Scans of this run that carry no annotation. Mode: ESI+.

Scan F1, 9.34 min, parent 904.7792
m/z  intensity
59.062  0.023
184.071  0.055
575.500  0.179
587.492  0.062
587.513  0.067
589.526  0.051
590.466  0.022
601.518  0.057
603.529  0.132
605.473  0.096
605.548  0.022
607.489  0.070
615.540  0.021
631.489  0.090
631.520  0.036
633.506  0.090
845.702  0.021
846.687  1.000
851.767  0.025
855.715  0.038
869.757  0.396
887.725  0.049

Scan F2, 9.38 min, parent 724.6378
m/z  intensity
409.327  0.013
411.359  0.012
423.345  0.031
425.366  0.137
426.403  0.011
437.363  0.066
439.376  0.012
451.378  0.205
453.392  0.057
465.398  0.035
479.405  0.010
479.424  0.013
523.481  0.011
535.465  0.010
537.488  0.014
549.492  0.067
551.505  0.021
552.330  0.008
563.511  0.024
577.522  0.079
591.536  0.108
605.555  0.045
619.581  0.023
664.460  0.065
681.491  0.012
689.639  0.064
707.494  0.013
724.646  1.000

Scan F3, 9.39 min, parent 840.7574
m/z  intensity
184.076  0.049
313.271  0.024
521.451  0.026
543.437  0.025
545.447  0.025
549.487  0.986
551.504  1.000
552.506  0.053
566.487  0.048
567.485  0.023
567.506  0.052
569.455  0.053
572.472  0.026
573.474  0.033
599.499  0.023
655.568  0.098
657.564  0.023
763.513  0.044
775.546  0.031
781.549  0.042
781.606  0.066
782.562  0.065
793.538  0.034
805.725  0.113
805.757  0.034
822.720  0.046
823.712  0.056
823.744  0.184

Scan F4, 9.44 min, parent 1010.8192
m/z  intensity
264.272  0.005
265.250  0.006
285.244  0.010
311.259  0.031
313.274  0.063
337.276  0.008
339.290  0.019
373.269  0.006
401.291  0.006
409.290  0.015
427.305  0.025
549.485  0.101
551.506  0.009
567.507  0.008
574.559  0.021
575.506  0.017
577.526  0.015
584.550  0.007
592.567  0.036
594.582  0.005
610.576  0.022
612.601  0.011
620.591  0.006
638.607  0.011
739.583  0.005
894.686  0.017
992.850  0.173
1010.829  1.000

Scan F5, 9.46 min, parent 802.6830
m/z  intensity
184.072  0.033
203.178  0.006
219.178  0.007
221.190  0.017
237.217  0.007
311.259  0.036
313.271  0.006
339.289  0.060
366.372  0.088
463.385  0.008
503.396  0.011
505.416  0.007
505.436  0.010
531.438  0.130
547.473  0.221
559.480  0.006
599.514  0.013
622.597  0.010
622.619  0.006
640.641  0.019
661.615  0.103
687.624  0.051
744.573  0.006
784.658  0.013
785.633  0.008
785.668  0.014
802.689  1.000

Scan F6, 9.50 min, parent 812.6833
m/z  intensity
123.119  0.030
135.116  0.040
149.133  0.058
163.147  0.038
175.149  0.030
177.162  0.041
184.071  0.038
189.161  0.030
191.179  0.035
197.080  0.941
203.178  0.033
217.194  0.042
219.100  0.032
237.111  0.092
251.128  0.048
263.127  0.055
264.268  0.059
467.316  0.031
535.375  0.037
599.554  0.033
627.533  0.041
632.633  0.115
645.492  0.034
650.642  0.047
763.590  0.035
777.618  0.103
794.685  0.297
795.627  1.000

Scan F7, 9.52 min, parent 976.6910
m/z  intensity
184.073  0.015
264.269  0.013
711.633  0.022
835.619  0.060
894.691  0.473
908.709  0.012
976.703  1.000

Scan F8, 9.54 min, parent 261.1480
m/z  intensity
98.975  1.000
99.975  0.372
139.998  0.147
141.007  0.467
158.998  0.104
160.000  0.209
160.032  0.366
219.124  0.245
220.090  0.184
244.116  0.129
244.178  0.194

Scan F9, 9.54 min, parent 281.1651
m/z  intensity
121.029  0.026
122.031  0.021
149.023  0.528
150.026  0.725
151.028  1.000
205.085  0.033
206.088  0.089
207.091  0.181
281.164  0.233

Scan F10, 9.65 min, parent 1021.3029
m/z  intensity
264.268  0.101
558.559  0.043
576.566  0.130
577.574  0.023
594.583  0.023
1002.869  1.000
1003.879  0.396
1021.311  0.153

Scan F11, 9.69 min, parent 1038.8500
m/z  intensity
264.268  0.031
265.252  0.046
313.274  0.298
339.289  0.297
373.272  0.032
391.287  0.034
401.292  0.028
409.297  0.089
427.305  0.182
575.503  0.038
577.518  0.704
592.569  0.027
594.582  0.188
595.527  0.074
602.587  0.098
604.606  0.027
610.574  0.027
612.592  0.553
620.598  0.266
622.610  0.104
638.608  0.297
640.624  0.282
666.634  0.027
985.759  0.031
1020.879  1.000

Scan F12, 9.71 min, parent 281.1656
m/z  intensity
121.027  0.039
122.031  0.036
123.033  0.036
149.023  0.583
150.026  0.896
151.028  1.000
205.084  0.032
206.090  0.082
207.091  0.182
281.163  0.247

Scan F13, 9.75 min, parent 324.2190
m/z  intensity
86.103  0.018
88.109  0.019
113.061  0.014
149.024  0.578
205.084  0.224
279.156  0.543
289.212  0.045
307.183  0.052
324.216  1.000

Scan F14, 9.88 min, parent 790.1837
m/z  intensity
124.998  0.109
184.072  1.000
185.072  0.093
185.085  0.027
354.288  0.037
519.451  0.089
604.550  0.112
605.551  0.984
787.183  0.036
788.581  0.036

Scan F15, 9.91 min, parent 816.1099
m/z  intensity
125.000  0.026
184.072  1.000
185.076  0.046
521.451  0.046
543.443  0.024
547.478  0.023
549.486  0.026
551.499  0.027
728.557  0.037
797.686  0.041

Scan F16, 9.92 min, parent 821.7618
m/z  intensity
519.438  0.021
520.438  0.110
521.449  0.204
522.457  0.298
523.462  0.344
524.465  0.253
546.460  0.057
547.466  0.237
548.473  0.644
549.478  1.000
550.481  0.817
551.495  0.021
573.490  0.032
574.489  0.144
575.495  0.326
576.500  0.366
577.507  0.204
578.510  0.190
603.526  0.046
604.524  0.045
786.692  0.025
804.706  0.207

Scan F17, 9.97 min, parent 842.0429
m/z  intensity
184.073  1.000
422.434  0.061
423.435  0.105
547.463  0.061
571.470  0.038
577.508  0.047
656.545  0.060
661.674  0.081
783.574  0.066
823.695  0.064
823.731  0.038
824.612  0.045
825.731  0.057

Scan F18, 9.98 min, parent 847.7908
m/z  intensity
184.073  0.040
262.225  0.023
263.234  0.025
546.461  0.071
547.465  0.238
548.474  0.432
549.480  0.571
550.484  0.548
551.493  0.254
552.497  0.169
571.470  0.023
572.474  0.113
573.482  0.346
574.489  0.696
575.495  1.000
576.499  0.914
577.512  0.056
578.515  0.047
600.507  0.070
601.510  0.163
602.515  0.197
603.525  0.073
604.531  0.072
662.615  0.072
760.586  0.037
812.712  0.090
830.722  0.563
845.046  0.049

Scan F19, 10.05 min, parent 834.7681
m/z  intensity
340.291  0.037
533.453  0.083
534.461  0.204
535.466  0.418
536.475  0.486
537.479  0.450
547.473  0.134
548.473  0.382
549.478  0.429
551.493  0.049
559.470  0.054
560.474  0.218
561.482  0.499
562.489  0.893
563.495  1.000
573.480  0.109
574.490  0.399
575.495  0.556
576.509  0.183
577.512  0.281
578.520  0.323
579.524  0.369
588.506  0.102
589.512  0.157
591.526  0.052
603.526  0.045
799.710  0.042
817.721  0.250

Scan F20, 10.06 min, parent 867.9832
m/z  intensity
88.112  0.493
89.117  0.198
184.071  0.329
523.475  0.709
564.812  0.229
595.487  0.194
611.878  0.186
684.587  0.164
684.608  0.235
808.589  1.000

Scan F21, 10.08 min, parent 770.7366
m/z  intensity
184.071  0.047
211.208  0.024
469.422  0.024
495.438  0.281
496.443  0.893
497.446  0.961
523.468  0.199
524.471  1.000
525.476  0.947
551.500  0.061
552.504  0.237
553.512  0.379
629.536  0.024
655.541  0.038
655.578  0.045
768.269  0.023

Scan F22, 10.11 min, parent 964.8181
m/z  intensity
59.062  0.084
59.067  0.092
86.069  0.045
88.111  0.300
88.121  0.045
162.101  0.143
184.072  0.255
522.450  0.146
601.511  0.353
601.537  0.275
649.554  0.245
800.679  0.136
904.747  0.145
905.702  0.048
947.656  1.000
947.768  0.049

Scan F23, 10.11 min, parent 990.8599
m/z  intensity
88.113  0.358
184.074  0.043
188.075  0.020
522.465  0.034
547.471  0.114
548.482  0.023
549.490  0.114
550.479  0.026
550.503  0.088
575.500  0.030
576.479  0.044
677.426  0.029
820.742  0.037
825.684  0.034
826.692  0.198
872.701  0.033
875.728  0.053
903.736  0.030
903.763  0.070
908.669  0.028
909.536  0.022
930.671  0.066
972.647  0.029
972.695  0.052
973.674  1.000

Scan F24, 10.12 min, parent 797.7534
m/z  intensity
496.445  0.032
497.445  0.144
498.454  0.052
521.461  0.100
522.459  0.479
523.461  1.000
524.465  0.952
525.474  0.512
526.484  0.376
549.488  0.084
550.494  0.262
551.495  0.619
552.498  0.680
553.506  0.160
554.515  0.112
578.516  0.031
579.520  0.103
580.529  0.076
580.553  0.031
617.606  0.044
617.629  0.025
780.726  0.042
795.223  0.024

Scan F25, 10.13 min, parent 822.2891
m/z  intensity
237.221  0.025
521.456  0.127
522.459  0.253
523.466  0.108
524.475  0.099
525.479  0.026
547.471  0.338
548.475  0.707
549.484  0.661
550.489  1.000
551.493  0.289
575.503  0.125
576.506  0.320
577.512  0.114
578.521  0.073
804.715  0.048
805.715  0.026

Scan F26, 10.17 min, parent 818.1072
m/z  intensity
86.099  0.030
125.004  0.049
184.073  1.000
185.075  0.152
186.077  0.052
339.291  0.050
339.310  0.060
521.459  0.112
545.445  0.089
545.473  0.038
547.448  0.051
547.475  0.259
575.492  0.117
633.574  0.257
633.615  0.055
730.590  0.029
760.601  0.090

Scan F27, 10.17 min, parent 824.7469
m/z  intensity
264.236  0.008
523.455  0.023
523.478  0.016
524.444  0.008
524.476  0.028
525.471  0.053
526.478  0.053
527.483  0.046
547.477  0.012
548.467  0.009
548.486  0.017
549.477  0.123
550.479  0.149
551.490  0.200
552.497  0.121
553.493  0.086
554.517  0.012
576.507  0.012
577.506  0.042
578.515  0.085
579.524  0.046
580.522  0.015
580.539  0.011
581.541  0.018
683.587  0.013
806.686  0.009
807.702  0.024
824.751  1.000

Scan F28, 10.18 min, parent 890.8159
m/z  intensity
59.063  0.015
88.113  0.146
547.484  0.005
574.476  0.006
575.501  0.012
576.500  0.016
577.512  0.008
579.527  0.005
591.502  0.008
602.511  0.007
617.526  0.006
830.725  0.017
872.822  0.008
873.769  0.010
887.961  0.006
887.982  0.007
890.808  1.000

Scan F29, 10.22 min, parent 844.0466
m/z  intensity
125.001  0.024
184.071  1.000
185.072  0.077
547.478  0.039
571.473  0.049
573.490  0.174
575.502  0.034
577.517  0.051
589.514  0.021
601.523  0.058
659.559  0.020
659.598  0.199
689.614  0.027
825.720  0.054
827.727  0.034

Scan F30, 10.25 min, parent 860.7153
m/z  intensity
547.468  0.101
561.486  0.902
563.503  0.437
573.486  0.239
575.501  0.819
587.502  0.121
589.517  1.000
601.518  0.247
603.532  0.049
825.733  0.023
843.739  0.168
858.018  0.022

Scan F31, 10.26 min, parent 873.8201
m/z  intensity
184.073  0.080
261.221  0.093
262.225  0.046
263.237  0.076
264.240  0.039
265.252  0.029
313.273  0.049
314.278  0.028
337.273  0.030
339.289  0.043
340.292  0.028
549.486  0.047
550.490  0.085
573.486  0.631
574.489  0.830
575.500  0.743
576.503  0.941
577.516  0.391
578.520  0.573
599.501  0.627
600.505  0.878
601.518  0.458
602.519  0.716
603.533  0.037
604.537  0.081
838.736  0.209
856.744  1.000
870.983  0.092

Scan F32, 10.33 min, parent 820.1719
m/z  intensity
184.070  0.050
265.252  0.020
521.423  0.021
521.456  0.158
522.442  0.029
523.469  0.093
523.491  0.029
547.472  0.504
548.475  0.180
549.485  1.000
575.510  0.276
802.799  0.027

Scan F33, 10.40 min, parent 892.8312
m/z  intensity
59.062  0.014
88.113  0.111
323.093  0.007
549.462  0.008
550.487  0.019
550.513  0.006
552.498  0.013
575.383  0.016
575.499  0.028
576.492  0.011
576.509  0.024
577.517  0.020
578.513  0.020
592.536  0.011
601.516  0.008
603.522  0.009
707.611  0.008
827.633  0.018
827.676  0.020
832.715  0.010
832.755  0.010
834.659  0.012
857.707  0.023
857.745  0.008
857.787  0.006
875.705  0.005
875.741  0.012
892.823  1.000

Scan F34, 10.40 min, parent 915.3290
m/z  intensity
59.064  0.029
609.866  0.039
610.870  0.413
611.878  0.431
612.883  0.267
613.891  0.101
915.331  1.000

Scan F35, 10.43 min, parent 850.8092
m/z  intensity
549.484  0.105
550.491  0.279
551.497  0.381
552.506  0.294
553.509  0.303
575.503  0.249
576.506  0.819
577.510  1.000
578.521  0.280
579.524  0.312
604.537  0.028
605.538  0.040
833.744  0.051
848.061  0.021

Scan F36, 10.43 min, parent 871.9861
m/z  intensity
184.072  1.000
185.075  0.068
573.493  0.051
574.489  0.093
575.493  0.057
576.507  0.078
577.515  0.041
599.509  0.046
600.502  0.081
601.527  0.073
686.624  0.069
687.627  0.099
813.671  0.043
854.703  0.036
854.733  0.051
869.923  0.036

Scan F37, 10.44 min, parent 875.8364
m/z  intensity
239.236  0.025
245.226  0.025
263.236  0.087
264.240  0.033
265.252  0.059
266.255  0.029
313.274  0.042
314.277  0.021
339.290  0.043
340.292  0.028
573.486  0.050
574.490  0.099
575.500  0.809
576.503  1.000
577.515  0.603
578.518  0.757
601.515  0.661
602.519  0.898
603.533  0.389
604.534  0.553
840.751  0.090
858.760  0.529
872.993  0.083

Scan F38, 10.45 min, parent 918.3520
m/z  intensity
611.911  0.041
612.883  0.320
613.889  1.000
614.896  0.317
615.895  0.027
915.415  0.032
918.349  0.903

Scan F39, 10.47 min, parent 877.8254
m/z  intensity
575.497  0.083
576.505  0.271
577.514  0.727
578.519  1.000
579.524  0.284
580.528  0.227
601.518  0.031
602.521  0.180
603.528  0.503
604.534  0.693
605.541  0.110
606.544  0.098
842.765  0.022
860.766  0.162
874.996  0.024

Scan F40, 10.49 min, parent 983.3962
m/z  intensity
74.099  0.011
88.113  0.100
100.114  0.018
184.074  0.017
282.058  0.008
355.070  0.028
431.079  0.010
505.119  0.008
601.526  0.021
603.532  0.037
604.550  0.013
625.503  0.012
700.535  0.028
701.542  0.010
782.534  0.007
896.705  0.014
923.322  0.011
923.724  0.011
924.302  0.007
981.793  0.008
983.406  1.000

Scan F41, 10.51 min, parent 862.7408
m/z  intensity
265.252  0.026
547.473  0.021
549.488  0.190
561.486  0.064
563.503  1.000
565.519  0.254
575.503  0.456
577.519  0.732
589.519  0.922
591.534  0.383
603.535  0.379
617.549  0.050
845.758  0.096
860.034  0.030

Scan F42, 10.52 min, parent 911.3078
m/z  intensity
102.125  0.029
346.285  0.027
515.413  0.025
573.477  0.018
604.534  0.082
605.550  0.036
606.535  0.027
606.822  0.018
606.848  0.109
607.847  0.186
608.848  0.187
608.871  0.044
608.893  0.053
609.870  0.100
610.863  0.201
611.865  0.036
612.866  0.037
612.893  0.018
627.533  0.120
628.525  0.028
628.552  0.074
829.708  0.181
829.752  0.074
893.751  0.022
893.899  0.044
905.758  0.276
905.797  0.100
911.309  1.000

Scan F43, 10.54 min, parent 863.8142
m/z  intensity
265.254  0.024
548.477  0.028
549.490  0.069
550.490  0.172
551.502  0.044
552.510  0.031
561.483  0.033
562.489  0.057
563.500  0.492
564.505  0.805
565.519  0.146
566.520  0.303
575.503  0.214
576.506  0.445
577.517  0.297
578.520  0.611
589.517  0.469
590.523  1.000
591.535  0.140
592.539  0.296
603.532  0.097
604.536  0.230
618.557  0.053
846.767  0.082

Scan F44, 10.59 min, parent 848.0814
m/z  intensity
184.075  0.145
185.077  0.035
265.245  0.030
311.256  0.026
312.250  0.032
547.467  0.169
548.471  0.358
549.482  0.438
550.492  0.317
550.513  0.043
551.491  0.092
551.515  0.054
573.487  0.241
574.493  0.351
574.515  0.072
575.503  1.000
576.504  0.877
577.513  0.405
578.527  0.035
601.525  0.054
601.547  0.027
602.510  0.027
603.530  0.045
662.615  0.406
760.559  0.050
760.588  0.064
830.726  0.067
830.752  0.042

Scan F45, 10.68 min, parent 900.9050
m/z  intensity
184.073  0.160
577.520  0.031
599.504  0.021
601.518  1.000
603.534  0.472
627.531  0.024
883.767  0.155

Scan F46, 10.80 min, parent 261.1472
m/z  intensity
98.977  1.000
99.977  0.055
99.984  0.166
140.007  0.721
158.996  0.140
159.032  0.349
160.003  0.140
200.056  0.705
244.119  0.260
244.138  0.173

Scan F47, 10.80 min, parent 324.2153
m/z  intensity
86.095  0.061
149.024  0.458
205.087  0.309
279.160  0.467
307.262  0.292
324.220  1.000

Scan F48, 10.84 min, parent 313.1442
m/z  intensity
65.044  0.063
91.055  0.704
147.117  0.032
149.023  1.000
205.083  0.340
239.066  0.051
239.085  0.021
296.240  0.068

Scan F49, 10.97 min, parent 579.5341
m/z  intensity
301.140  1.000
579.533  0.408

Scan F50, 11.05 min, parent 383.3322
m/z  intensity
301.140  1.000
383.330  0.916

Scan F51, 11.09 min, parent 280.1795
m/z  intensity
121.028  0.049
122.031  0.040
149.023  1.000
150.026  0.989
205.085  0.063
206.089  0.160

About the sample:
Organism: Mus musculus
Run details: strain: C57BL/6; time: 16 weeks of age; treatment: control diet; material: sciatic nerve
Title: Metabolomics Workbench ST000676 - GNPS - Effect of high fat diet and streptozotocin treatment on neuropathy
